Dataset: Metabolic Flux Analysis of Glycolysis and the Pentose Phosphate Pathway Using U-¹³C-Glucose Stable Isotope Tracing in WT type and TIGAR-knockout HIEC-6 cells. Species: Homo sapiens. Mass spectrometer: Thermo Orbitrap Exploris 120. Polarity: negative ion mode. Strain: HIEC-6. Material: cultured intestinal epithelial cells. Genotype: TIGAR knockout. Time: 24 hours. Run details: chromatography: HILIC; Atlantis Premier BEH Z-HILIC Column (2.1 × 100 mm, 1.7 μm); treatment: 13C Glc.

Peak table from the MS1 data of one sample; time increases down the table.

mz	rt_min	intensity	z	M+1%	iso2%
280.949	6.24	8.3e5	2	28	-
133.014	6.24	5.7e5	1	8	27
589.905	6.24	3.8e5	-	-	-
265.984	6.25	1.1e6	-	-	-
178.884	6.25	1.1e6	-	-	-
96.960	6.25	5.7e5	-	-	-
567.424	6.25	2.4e5	-	-	-
263.475	6.25	1.0e6	2	22	-
283.458	6.25	1.0e6	2	28	-
487.956	6.25	5.9e5	-	-	-
282.959	6.25	5.4e5	-	-	-
482.939	6.25	5.3e5	-	-	-
111.009	6.25	5.1e5	-	-	-
532.975	6.25	4.7e5	1	25	-
486.959	6.25	4.3e5	-	-	-
432.868	6.25	3.9e5	-	-	-
627.944	6.25	3.6e5	-	-	-
256.862	6.25	3.5e5	-	-	-
198.893	6.25	3.5e5	-	-	-
665.900	6.25	2.6e5	-	-	-
605.913	6.25	2.1e5	1	32	-
587.979	6.25	2.0e6	1	24	12
431.039	6.25	1.7e6	1	7	2
201.025	6.25	1.3e6	1	9	17
191.020	6.25	1.2e6	1	10	-
532.987	6.25	6.8e5	1	10	-
392.903	6.25	4.9e5	-	-	-
626.946	6.25	4.7e5	-	-	-
565.415	6.25	4.7e5	2	60	-
193.026	6.25	4.5e5	1	20	21
508.999	6.25	4.3e5	-	-	-
547.940	6.25	3.7e5	2	67	-
536.956	6.25	3.1e5	2	51	-
376.023	6.25	2.9e5	-	-	-
521.990	6.25	2.7e5	2	38	-
545.431	6.25	2.6e5	-	-	-
410.914	6.25	2.6e5	-	-	-
803.448	6.25	2.5e5	1	54	-
539.464	6.25	2.2e5	2	46	-
426.022	6.26	1.4e6	1	10	-
